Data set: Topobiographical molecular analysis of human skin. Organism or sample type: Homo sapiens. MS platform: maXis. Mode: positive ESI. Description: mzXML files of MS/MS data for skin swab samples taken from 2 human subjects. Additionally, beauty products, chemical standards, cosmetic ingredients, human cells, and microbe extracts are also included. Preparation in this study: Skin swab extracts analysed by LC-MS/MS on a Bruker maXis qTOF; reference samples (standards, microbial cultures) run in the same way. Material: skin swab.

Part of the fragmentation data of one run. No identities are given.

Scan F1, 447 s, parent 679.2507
(109.064; 2), (122.105; 3),
(125.094; 4), (149.055; 2),
(186.119; 2), (192.068; 2),
(224.102; 3), (245.133; 2),
(293.217; 2), (337.103; 40),
(338.107; 11), (365.135; 100),
(366.138; 26), (367.139; 7),
(383.258; 2), (433.308; 2),
(441.249; 2), (455.350; 2)

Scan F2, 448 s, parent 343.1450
(105.033; 33), (106.034; 10),
(109.099; 7), (121.068; 5),
(163.074; 100), (164.078; 13),
(165.074; 5), (185.111; 8),
(207.066; 6), (221.195; 5),
(275.029; 7), (287.263; 7),
(295.308; 5), (311.184; 5),
(315.124; 5), (325.265; 13),
(326.278; 7), (337.126; 6)

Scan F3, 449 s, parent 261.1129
(140.113; 51), (181.002; 49),
(207.130; 59), (219.053; 51),
(225.149; 32), (243.127; 46),
(244.157; 49), (259.088; 100)

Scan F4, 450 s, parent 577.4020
(121.101; 8), (179.142; 11),
(209.152; 9), (233.074; 25),
(261.108; 45), (262.114; 21),
(265.149; 10), (267.153; 15),
(309.278; 22), (313.272; 14),
(314.285; 9), (337.104; 100),
(338.107; 18), (365.135; 28),
(366.138; 10), (568.917; 10),
(575.395; 32), (577.402; 23)

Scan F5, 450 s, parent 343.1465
(105.033; 59), (106.039; 13),
(121.080; 6), (125.094; 6),
(134.956; 6), (135.078; 8),
(153.124; 6), (163.074; 100),
(164.077; 22), (167.149; 6),
(169.085; 6), (221.148; 6),
(255.126; 6), (273.206; 6),
(285.188; 7), (321.043; 6),
(326.196; 6)

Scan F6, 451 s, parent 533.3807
(117.094; 9), (133.086; 11),
(189.096; 9), (252.159; 9),
(309.278; 100), (310.279; 14),
(311.296; 11), (364.074; 9),
(364.245; 9), (376.229; 9),
(415.250; 10), (461.203; 9),
(503.325; 10), (524.869; 34),
(525.366; 37), (525.873; 19),
(531.340; 23), (533.385; 88)

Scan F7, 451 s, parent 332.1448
(104.943; 6), (105.033; 30),
(105.061; 5), (110.974; 5),
(141.075; 4), (149.058; 100),
(150.061; 28), (169.122; 5),
(185.115; 5), (209.118; 4),
(241.963; 5), (242.975; 4),
(295.189; 4), (317.285; 4),
(319.694; 4)

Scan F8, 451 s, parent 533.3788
(95.048; 9), (102.062; 10),
(229.109; 9), (265.165; 9),
(275.147; 14), (309.278; 100),
(310.283; 9), (311.284; 10),
(313.276; 13), (445.293; 9),
(457.368; 10), (496.367; 10),
(524.870; 35), (525.372; 21),
(525.869; 15), (531.199; 9),
(531.359; 15), (533.382; 80)

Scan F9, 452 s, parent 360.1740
(105.032; 35), (106.038; 3),
(125.092; 2), (147.115; 2),
(163.075; 100), (164.077; 12),
(165.077; 3), (193.131; 3),
(253.242; 2), (327.281; 3)

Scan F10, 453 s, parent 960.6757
(89.056; 7), (123.118; 9),
(133.090; 8), (196.122; 7),
(244.157; 7), (248.146; 7),
(309.277; 96), (310.281; 14),
(311.281; 13), (345.164; 7),
(365.137; 10), (459.274; 7),
(880.441; 7), (888.630; 10),
(943.650; 8), (957.601; 8),
(958.637; 8), (960.682; 100)

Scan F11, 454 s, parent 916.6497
(106.031; 6), (133.089; 6),
(182.113; 6), (197.114; 6),
(267.111; 8), (297.913; 6),
(309.277; 71), (310.281; 13),
(320.906; 6), (337.104; 9),
(454.938; 7), (474.026; 6),
(619.306; 8), (653.453; 6),
(789.994; 6), (899.623; 7),
(901.643; 7), (916.658; 100)

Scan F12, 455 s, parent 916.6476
(165.107; 3), (300.310; 3),
(309.277; 69), (310.277; 13),
(311.287; 4), (337.099; 5),
(365.142; 3), (371.275; 3),
(377.198; 3), (550.408; 3),
(580.401; 3), (632.388; 3),
(673.399; 3), (899.635; 12),
(900.612; 3), (913.536; 4),
(914.620; 3), (916.658; 100)

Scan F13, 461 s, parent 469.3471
(107.120; 37), (109.100; 37),
(123.153; 37), (150.146; 34),
(157.134; 86), (158.973; 34),
(167.122; 46), (175.155; 46),
(177.171; 47), (211.166; 37),
(213.174; 100), (261.189; 49),
(267.243; 56), (427.488; 36),
(433.462; 36), (448.527; 42),
(451.484; 41), (466.513; 36)

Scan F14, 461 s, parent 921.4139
(177.146; 100), (194.171; 36),
(251.242; 33), (322.032; 87),
(364.394; 33), (365.242; 41),
(377.312; 62), (383.351; 39),
(447.454; 33), (505.409; 41),
(545.405; 66), (546.421; 38),
(676.188; 34), (678.186; 72),
(679.189; 42), (790.219; 59),
(799.649; 34), (917.759; 41)

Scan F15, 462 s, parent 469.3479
(111.118; 35), (135.123; 35),
(135.161; 35), (139.119; 44),
(177.166; 42), (187.181; 38),
(203.136; 35), (213.181; 55),
(217.263; 52), (239.220; 35),
(261.193; 83), (263.239; 44),
(309.087; 44), (357.351; 37),
(425.469; 73), (449.520; 45),
(453.483; 70), (467.477; 100)

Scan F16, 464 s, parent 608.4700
(97.103; 9), (101.060; 9),
(161.100; 10), (202.028; 9),
(213.109; 9), (265.144; 9),
(267.154; 14), (297.242; 13),
(309.280; 100), (310.281; 39),
(327.218; 11), (366.140; 10),
(395.356; 11), (445.808; 9),
(591.444; 15), (592.442; 13),
(605.391; 10), (608.469; 10)

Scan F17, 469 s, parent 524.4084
(122.101; 11), (138.099; 11),
(171.084; 13), (175.120; 13),
(177.157; 11), (179.121; 11),
(212.132; 11), (229.145; 12),
(285.275; 13), (339.291; 15),
(365.134; 30), (400.049; 12),
(479.395; 23), (507.349; 16),
(521.344; 100), (522.215; 17),
(522.349; 55), (524.414; 53)

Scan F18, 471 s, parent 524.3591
(131.085; 9), (221.052; 8),
(243.123; 8), (245.137; 10),
(283.146; 9), (296.148; 9),
(337.133; 9), (339.286; 10),
(344.145; 8), (365.138; 16),
(491.375; 8), (492.393; 8),
(507.410; 9), (509.380; 26),
(509.435; 13), (521.207; 11),
(521.363; 9), (524.360; 100)

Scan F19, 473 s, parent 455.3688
(125.096; 6), (125.127; 6),
(149.055; 7), (166.091; 6),
(175.022; 10), (185.033; 6),
(199.131; 15), (200.868; 6),
(216.149; 6), (284.257; 6),
(333.278; 7), (361.344; 7),
(409.729; 9), (413.373; 7),
(438.346; 6), (453.329; 10),
(453.416; 6), (455.372; 100)

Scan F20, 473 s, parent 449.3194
(91.052; 6), (123.120; 6),
(213.158; 5), (228.994; 5),
(238.145; 6), (239.153; 6),
(263.235; 5), (337.115; 6),
(337.273; 4), (365.130; 5),
(395.361; 5), (433.354; 4),
(447.252; 5), (447.314; 5),
(449.318; 100)

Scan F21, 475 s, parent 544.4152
(107.086; 14), (135.085; 11),
(135.122; 9), (189.112; 11),
(197.104; 9), (227.125; 100),
(228.130; 14), (243.116; 14),
(245.135; 45), (246.144; 16),
(253.271; 9), (337.102; 9),
(339.285; 35), (340.291; 11),
(507.366; 20), (509.381; 71),
(510.389; 45), (542.344; 11)

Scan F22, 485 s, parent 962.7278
(116.113; 8), (155.101; 8),
(173.152; 10), (191.107; 7),
(203.097; 9), (262.117; 8),
(307.288; 8), (337.099; 12),
(339.825; 8), (486.333; 8),
(573.409; 8), (803.327; 8),
(931.588; 8), (945.695; 11),
(958.723; 8), (959.578; 8),
(960.656; 13), (962.725; 100)

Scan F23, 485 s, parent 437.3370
(131.080; 7), (133.084; 10),
(147.081; 7), (157.103; 7),
(163.143; 7), (173.136; 8),
(183.100; 7), (187.146; 7),
(195.111; 7), (197.138; 8),
(213.123; 7), (215.171; 7),
(217.127; 8), (225.124; 7),
(265.136; 8), (267.166; 9),
(435.273; 10), (437.340; 100)

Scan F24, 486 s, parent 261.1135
(113.057; 33), (113.101; 38),
(169.116; 36), (207.137; 100),
(209.155; 28), (225.146; 55),
(227.149; 31), (259.120; 47)

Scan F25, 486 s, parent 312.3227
(105.031; 6), (119.086; 3),
(141.108; 3), (147.117; 3),
(149.059; 27), (149.140; 4),
(151.113; 3), (175.141; 3),
(183.174; 4), (208.137; 3),
(253.179; 3), (262.262; 3),
(271.254; 4), (280.706; 3),
(293.205; 4), (310.125; 2),
(310.312; 2), (312.325; 100)

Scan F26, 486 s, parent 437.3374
(121.103; 6), (133.084; 8),
(135.118; 6), (160.117; 10),
(176.119; 8), (189.145; 8),
(194.108; 8), (195.119; 12),
(197.128; 11), (200.150; 8),
(203.140; 6), (203.182; 6),
(209.128; 7), (215.145; 7),
(227.097; 6), (256.187; 6),
(327.238; 6), (437.340; 100)

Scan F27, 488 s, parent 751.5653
(108.088; 12), (175.133; 24),
(232.183; 12), (233.173; 13),
(248.247; 12), (251.131; 11),
(264.266; 12), (309.280; 13),
(337.109; 29), (365.140; 19),
(483.365; 12), (743.545; 17),
(747.459; 15), (748.683; 14),
(749.462; 29), (749.540; 22),
(749.625; 12), (751.574; 100)

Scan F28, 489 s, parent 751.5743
(115.112; 14), (173.153; 18),
(174.156; 8), (231.201; 14),
(243.173; 8), (365.140; 8),
(377.332; 8), (413.298; 8),
(441.365; 11), (509.884; 9),
(535.490; 9), (719.500; 10),
(719.550; 9), (747.473; 12),
(748.459; 14), (749.494; 10),
(749.592; 24), (751.574; 100)

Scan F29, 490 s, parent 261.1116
(113.061; 4), (148.139; 5),
(206.126; 4), (207.129; 5),
(209.149; 5), (221.073; 4),
(225.151; 5), (227.163; 3),
(261.108; 100)

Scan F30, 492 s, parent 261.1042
(111.078; 42), (113.063; 56),
(127.116; 60), (139.077; 44),
(151.113; 58), (168.112; 42),
(169.106; 47), (209.158; 31),
(227.159; 100), (244.104; 44),
(259.111; 78), (259.158; 51)
